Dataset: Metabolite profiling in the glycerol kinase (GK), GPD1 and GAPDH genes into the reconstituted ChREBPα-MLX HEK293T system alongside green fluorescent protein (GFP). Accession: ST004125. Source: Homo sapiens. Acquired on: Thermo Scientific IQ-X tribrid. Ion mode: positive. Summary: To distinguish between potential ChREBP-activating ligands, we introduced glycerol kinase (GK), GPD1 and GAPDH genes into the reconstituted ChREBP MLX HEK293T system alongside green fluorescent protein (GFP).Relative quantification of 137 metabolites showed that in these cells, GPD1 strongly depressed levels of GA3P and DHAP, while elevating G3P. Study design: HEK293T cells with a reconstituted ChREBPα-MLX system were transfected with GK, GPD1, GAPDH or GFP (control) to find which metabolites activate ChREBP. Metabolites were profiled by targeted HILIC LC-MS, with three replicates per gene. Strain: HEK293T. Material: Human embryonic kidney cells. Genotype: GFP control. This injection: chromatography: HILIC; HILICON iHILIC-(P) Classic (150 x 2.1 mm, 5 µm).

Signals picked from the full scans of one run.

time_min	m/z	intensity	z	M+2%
1.49	331.206	1.3e6	1	-
1.49	251.128	9.2e5	-	-
1.52	220.133	1.1e6	-	-
1.52	243.159	1.0e6	-	-
1.52	241.144	9.1e5	-	-
1.54	183.102	4.5e6	1	-
1.54	248.150	7.9e5	-	-
1.57	532.278	2.3e6	1	-
1.57	276.145	1.2e6	-	-
1.57	766.539	9.7e5	1	-
1.57	724.529	8.0e5	1	-
1.57	218.139	7.9e5	-	-
1.57	750.544	7.6e5	1	-
1.59	114.066	2.3e6	-	-
1.59	234.134	1.1e6	-	-
1.59	245.186	7.4e5	-	-
1.61	171.149	1.0e6	-	-
1.61	526.315	7.8e5	1	-
1.64	226.180	2.2e6	-	-
1.64	393.287	2.0e6	-	-
1.64	244.191	1.9e6	-	-
1.64	376.260	1.3e6	-	-
1.64	581.309	1.1e6	1	-
1.64	583.325	1.0e6	1	-
1.66	431.096	1.2e6	-	-
1.66	231.171	7.0e5	-	-
1.69	267.159	1.2e6	1	-
1.69	281.150	1.0e6	-	-
1.69	794.605	9.8e5	1	-
1.69	792.590	8.8e5	1	-
1.69	832.586	7.6e5	-	-
1.69	834.600	7.1e5	-	-
1.71	786.601	1.5e7	1	18
1.71	784.585	3.4e6	1	-
1.71	744.591	2.4e6	1	-
1.71	782.569	2.3e6	1	-
1.71	808.585	1.7e6	1	-
1.71	253.144	1.2e6	1	-
1.71	772.585	1.2e6	1	-
1.71	239.128	1.1e6	1	-
1.71	810.600	1.1e6	1	-
1.71	806.570	1.1e6	1	-
1.71	213.112	1.1e6	-	-
1.71	768.590	1.0e6	1	-
1.71	772.622	9.6e5	1	17
1.71	770.605	8.5e5	1	-
1.71	302.196	7.3e5	-	-
1.74	732.554	3.1e7	1	12
1.74	760.585	2.7e7	1	12
1.74	758.570	1.5e7	1	-
1.74	718.575	4.6e6	1	12
1.74	730.539	4.4e6	1	-
1.74	274.165	3.7e6	1	-
1.74	746.606	2.9e6	1	11
1.74	746.569	2.4e6	1	13
1.74	272.149	1.9e6	-	-
1.74	211.133	1.3e6	1	-
1.74	716.559	1.3e6	1	-
1.74	718.539	1.3e6	1	-
1.74	756.554	1.2e6	1	-
1.74	309.227	1.1e6	-	-
1.74	246.170	8.7e5	-	-
1.74	229.144	8.7e5	-	-
1.74	271.154	8.5e5	-	-
1.74	165.091	8.3e5	-	-
1.74	251.128	7.7e5	-	-
1.74	285.170	7.2e5	-	-
1.76	208.064	9.9e6	1	4
1.76	704.523	7.0e6	1	-
1.76	706.538	6.5e6	1	10
1.76	678.507	4.4e6	1	8
1.76	269.138	1.8e6	1	-
1.76	123.080	1.7e6	1	-
1.76	260.149	1.7e6	-	-
1.76	288.181	1.4e6	-	-
1.76	255.123	1.3e6	1	-
1.76	223.133	1.3e6	1	-
1.76	283.154	1.2e6	1	-
1.76	776.580	9.6e5	1	-
1.76	153.091	8.8e5	-	-
1.76	286.165	8.6e5	-	-
1.76	332.207	8.2e5	1	-
1.76	692.559	7.8e5	1	-
1.79	97.065	2.6e6	1	-
1.79	251.185	2.2e6	-	-
1.79	209.117	1.4e6	1	-
1.79	318.192	1.3e6	1	-
1.79	139.075	9.6e5	-	-
1.79	197.117	9.2e5	1	-
1.79	195.138	8.2e5	1	-
1.79	179.107	8.1e5	1	-
1.79	234.134	7.6e5	-	-
1.79	137.096	7.3e5	-	-
1.79	257.139	7.3e5	-	-
1.81	290.160	7.4e6	1	-
1.81	169.086	3.0e6	1	-
1.81	227.128	1.9e6	1	-
1.81	262.165	9.3e5	-	-
1.81	245.139	8.2e5	-	-
1.81	278.160	7.7e5	-	-
1.81	95.086	7.4e5	-	-
1.84	183.102	3.7e6	1	-
1.84	241.144	1.9e6	1	20
1.84	304.176	1.9e6	1	-
1.84	355.064	1.5e6	1	-
1.84	155.107	1.3e6	1	-
1.84	276.181	1.2e6	-	-
1.84	348.202	8.2e5	-	-
1.84	180.102	7.2e5	-	-
1.84	121.101	7.1e5	1	-
1.86	703.575	2.4e6	1	11
1.86	115.075	2.0e6	1	-
1.86	701.560	1.6e6	1	-
1.86	185.081	1.4e6	-	-
1.86	209.139	8.2e5	-	-
1.86	267.134	7.9e5	-	-
1.88	193.144	2.7e6	-	-
1.88	438.299	2.0e6	1	-
1.88	152.071	1.4e6	1	-
1.88	260.167	1.2e6	-	-
1.88	482.325	9.7e5	1	-
1.88	502.293	7.4e5	1	-
1.91	480.309	2.6e6	1	-
1.91	212.057	7.9e5	-	-
1.91	432.281	7.9e5	-	-
1.93	388.255	1.6e6	-	-
1.93	219.113	1.3e6	-	-
1.93	454.294	1.3e6	1	-
1.93	358.208	8.1e5	1	-
1.96	344.229	6.5e6	1	-
1.96	327.202	1.1e6	-	-
1.96	292.176	1.0e6	-	-
1.96	192.069	8.6e5	-	-
1.98	235.118	1.2e6	-	-
1.98	270.155	8.7e5	-	-
1.98	253.128	8.6e5	-	-
2.01	300.202	1.4e7	1	-
2.01	283.176	8.7e6	1	-
2.01	196.097	3.8e6	-	-
2.01	434.340	8.7e5	1	-
2.03	239.149	3.6e7	1	1
2.03	256.176	1.0e7	1	-
2.03	524.371	3.6e6	1	5
2.03	283.123	1.7e6	1	-
2.03	480.346	1.6e6	1	-
2.03	544.339	8.5e5	1	-
2.06	522.356	1.3e7	1	-
2.06	314.181	5.2e6	1	-
2.06	297.155	1.9e6	1	-
2.06	191.092	1.8e6	-	-
2.06	510.392	1.1e6	1	-
2.08	508.377	1.2e6	1	-
2.08	372.312	8.4e5	1	-
2.08	296.171	8.3e5	-	-
2.11	195.123	1.1e8	1	1
2.11	496.340	1.7e7	1	4
2.11	212.149	7.5e6	1	-
2.11	133.086	5.8e6	1	-
2.11	148.043	4.9e6	1	4
2.11	177.112	3.0e6	1	-
2.11	217.105	1.2e6	-	-
2.11	300.290	1.1e6	1	-
2.11	233.079	8.5e5	-	-
2.11	534.296	8.2e5	1	-
2.11	107.070	7.4e5	-	-
2.13	482.361	5.3e6	1	5
2.13	138.091	4.6e6	1	-
2.13	494.325	3.7e6	1	-
2.13	144.066	3.5e6	1	-
2.13	176.038	2.2e6	1	-
2.13	339.156	7.1e5	-	-
2.16	229.155	4.4e6	1	-
2.16	468.309	3.0e6	1	-
2.16	387.225	1.9e6	1	-
2.18	253.129	8.2e6	1	-
2.18	270.155	4.9e6	1	2
2.18	326.208	1.1e6	1	4
2.18	190.108	8.8e5	-	-
2.18	134.081	7.9e5	-	-
2.18	176.092	7.0e5	-	-
2.21	151.097	5.5e7	1	1
2.21	271.075	3.3e7	1	4
2.21	168.123	1.2e7	1	3
2.21	146.027	8.9e6	1	4
2.21	89.060	8.1e6	1	-
2.21	209.102	6.7e6	-	-
2.21	130.086	3.2e6	1	-
2.21	233.114	1.0e6	-	-
2.21	215.139	9.1e5	1	-
2.21	226.129	7.8e5	-	-
2.21	160.043	7.2e5	-	-
2.21	173.079	7.1e5	-	-
2.23	250.988	2.4e6	-	-
2.23	144.982	1.1e6	-	-
2.23	116.071	9.5e5	-	-
2.23	124.087	7.9e5	1	-
2.31	118.086	9.0e5	-	-
2.47	298.097	1.1e7	1	4
2.49	123.055	2.0e7	1	-
2.55	123.055	2.1e7	1	-
2.65	168.066	4.3e6	1	-
2.65	150.055	1.5e6	1	-
2.73	209.102	3.7e6	1	-
2.73	167.093	1.7e6	1	-
2.73	170.091	1.5e6	-	-
2.73	160.043	8.8e5	1	4
2.78	215.139	2.0e6	1	-
2.81	260.186	1.4e6	1	-
2.83	170.081	1.4e8	1	1
2.83	152.071	9.7e6	1	-
2.83	347.141	1.6e6	1	-
2.86	397.178	2.5e6	1	3
3.09	228.100	4.0e6	1	-
3.09	104.071	1.3e6	1	-
3.21	252.109	1.2e6	1	-
3.33	118.123	9.0e5	1	-
3.41	246.170	3.4e7	1	1
3.58	220.118	6.5e7	1	1
3.58	242.100	3.5e6	1	-
3.58	318.136	7.6e5	1	-
3.60	240.102	2.1e6	1	-
3.60	202.108	1.1e6	-	-
3.63	258.074	7.5e5	1	8
3.70	134.118	9.3e6	1	-
3.70	244.155	2.2e6	1	-
3.70	104.071	1.0e6	-	-
3.72	171.077	6.7e6	-	-
3.84	112.051	1.7e6	1	-
3.84	268.104	1.6e6	1	2
3.84	258.109	1.2e6	1	-
3.87	136.062	5.1e6	1	1
3.89	165.076	9.2e5	-	-
3.92	198.088	2.7e7	1	-
3.92	146.081	1.0e6	-	-
3.92	156.066	9.2e5	1	-
3.92	86.060	7.8e5	-	-
3.94	232.154	1.1e8	1	1
3.94	141.066	6.9e7	1	-
3.94	180.102	1.1e6	1	57
3.94	160.043	7.4e5	-	-
3.97	114.066	4.1e7	1	-
3.99	215.139	4.5e6	1	1
4.02	227.125	5.2e6	1	-
4.02	328.140	8.6e5	1	-
4.07	162.022	7.4e5	1	4
4.12	352.166	1.8e6	1	-
4.12	203.103	1.0e6	1	-
4.17	137.046	7.1e5	1	2
4.19	477.205	8.9e6	1	8
4.19	515.161	1.1e6	1	17
4.22	277.062	6.9e6	1	9
4.22	261.088	3.1e6	1	4
4.22	166.073	3.0e6	1	-
4.24	171.113	2.4e6	1	-
4.24	217.119	1.5e6	-	-
4.24	197.129	9.6e5	1	-
4.27	228.099	1.3e7	1	1
4.27	294.155	1.8e6	1	2
4.27	104.071	1.8e6	1	-
4.27	220.118	8.3e5	-	-
4.29	207.113	1.2e6	1	-
4.32	187.108	8.7e5	1	-
4.34	158.118	3.3e7	1	-
4.39	257.054	3.2e6	1	6
4.39	198.088	2.6e6	1	-
4.39	241.080	2.2e6	1	-
4.39	130.050	1.9e6	-	-
4.41	219.098	2.0e7	1	1
4.41	173.129	2.0e6	1	-
4.41	202.071	1.3e6	-	-
4.41	184.061	8.0e5	-	-
4.44	220.118	1.1e6	-	-
4.46	218.139	1.8e8	1	1
4.46	239.106	6.9e7	1	4
4.46	404.186	5.6e6	1	4
4.46	167.083	7.2e5	-	-
4.46	146.118	7.1e5	-	-
4.49	166.086	2.9e8	1	-
4.49	103.054	2.0e6	1	-
4.51	120.081	7.9e7	1	-
4.51	149.060	3.9e6	1	-
4.51	131.049	2.1e6	1	-
4.51	167.084	1.2e6	-	-
4.54	166.093	2.1e6	-	-
4.56	141.066	5.7e6	1	-
4.56	189.087	3.2e6	1	-
4.56	123.055	7.5e5	-	-
4.61	229.155	1.3e6	1	-
4.71	178.086	8.6e6	1	-
4.73	144.102	9.3e6	1	-
4.76	112.051	1.2e7	1	1
4.76	455.189	2.5e6	1	4
4.76	157.061	1.6e6	1	-
4.76	466.198	7.0e5	1	-
4.79	76.076	1.6e6	1	-
4.79	200.128	9.9e5	1	8
4.79	201.124	7.2e5	1	-
4.84	104.071	1.4e6	-	-
4.84	241.080	7.5e5	1	-
4.86	106.086	4.0e6	1	-
4.86	148.097	1.4e6	1	-
4.86	276.181	1.1e6	1	-
4.86	198.088	8.7e5	1	-
4.89	212.095	3.0e6	-	-
4.89	194.048	1.6e6	1	5
4.91	130.086	2.5e6	1	-
4.94	86.096	1.7e7	1	-
4.96	159.113	1.0e6	1	-
4.99	86.097	4.4e7	1	-
4.99	339.338	2.7e6	1	-
4.99	87.100	2.7e6	1	-
4.99	257.054	1.5e6	1	7
4.99	116.071	1.4e6	1	6
4.99	370.201	7.7e5	-	-
5.01	132.102	1.5e8	1	-
5.01	162.076	2.0e7	1	1
5.01	133.105	1.1e7	1	1
5.06	118.091	1.3e6	3	-
5.09	235.166	3.3e7	1	1
5.09	262.165	3.2e6	1	-
5.11	118.086	2.1e8	1	-
5.11	119.090	1.3e7	1	-
5.11	257.147	8.2e5	-	-
5.14	118.092	1.2e6	3	-
5.17	204.123	4.8e8	1	1
5.17	321.202	1.0e7	1	1
5.17	118.089	2.2e6	1	43
5.17	145.050	2.2e6	1	-
5.17	407.239	1.8e6	1	-
5.17	205.121	1.8e6	-	-
5.17	85.029	1.5e6	-	-
5.22	204.114	1.2e6	-	-
5.22	186.113	1.2e6	-	-
5.27	86.096	5.0e7	1	-
5.27	132.104	2.4e6	1	26
5.27	132.107	1.2e6	-	-
5.29	132.102	1.5e8	1	-
5.29	133.105	1.1e7	1	1
5.29	87.100	3.2e6	1	-
5.32	86.097	5.2e7	1	-
5.32	132.096	8.4e5	-	-
5.37	102.055	9.8e5	1	-
5.39	212.095	1.2e7	1	4
5.39	104.071	9.9e5	-	-
5.42	150.058	7.1e7	1	5
5.42	133.032	1.4e7	1	4
5.42	104.053	8.0e6	1	5
5.42	204.087	8.2e5	1	-
5.44	228.100	1.7e7	1	1
5.44	189.087	9.0e6	1	1
5.44	172.061	2.0e6	1	-
5.44	187.108	1.6e6	1	-
5.44	217.119	1.3e6	1	-
5.44	148.043	1.1e6	1	13
5.44	150.064	8.6e5	-	-
5.47	177.069	4.4e6	1	5
5.47	213.124	2.2e6	1	-
5.47	138.055	1.6e6	-	-
5.47	171.113	1.4e6	1	-
5.52	248.150	9.4e6	1	1
5.55	186.113	2.4e6	1	-
5.57	112.051	2.6e6	1	-
5.57	244.093	1.8e6	1	-
5.60	205.097	2.6e7	1	1
5.60	188.071	1.6e7	1	-
5.60	159.092	2.8e6	1	-
5.60	243.038	7.7e5	1	7
5.62	130.050	3.2e6	1	-
5.62	243.053	1.7e6	1	7
5.64	160.108	2.5e6	1	-
5.70	104.071	6.6e6	1	-
5.70	170.118	1.3e6	1	-
5.70	280.140	1.2e6	1	-
5.72	178.087	4.9e6	1	-
5.72	232.118	1.2e6	1	-
5.77	157.061	7.8e6	1	1
5.77	150.059	2.0e6	-	-
5.80	157.097	3.3e6	-	-
5.80	258.109	1.5e6	1	-
5.80	713.068	1.4e6	1	85
5.80	711.071	1.3e6	1	-
5.80	192.033	7.1e5	1	17
5.85	194.048	1.6e7	1	5
5.85	148.097	2.6e6	1	-
5.85	146.027	1.5e6	1	5
5.85	176.038	1.5e6	-	-
5.85	135.065	1.3e6	1	-
5.85	99.044	1.2e6	1	-
5.85	153.076	1.1e6	1	-
5.85	117.055	1.1e6	1	-
5.85	158.027	9.2e5	1	4
5.88	72.081	2.6e6	-	-
5.88	175.058	1.1e6	-	-
5.88	155.011	7.2e5	-	-
5.90	166.073	3.4e6	1	-
5.95	130.086	3.1e6	1	-
5.95	144.102	7.4e5	1	-
5.98	118.086	7.7e7	1	1
5.98	72.081	2.1e7	1	-
5.98	119.090	5.0e6	1	-
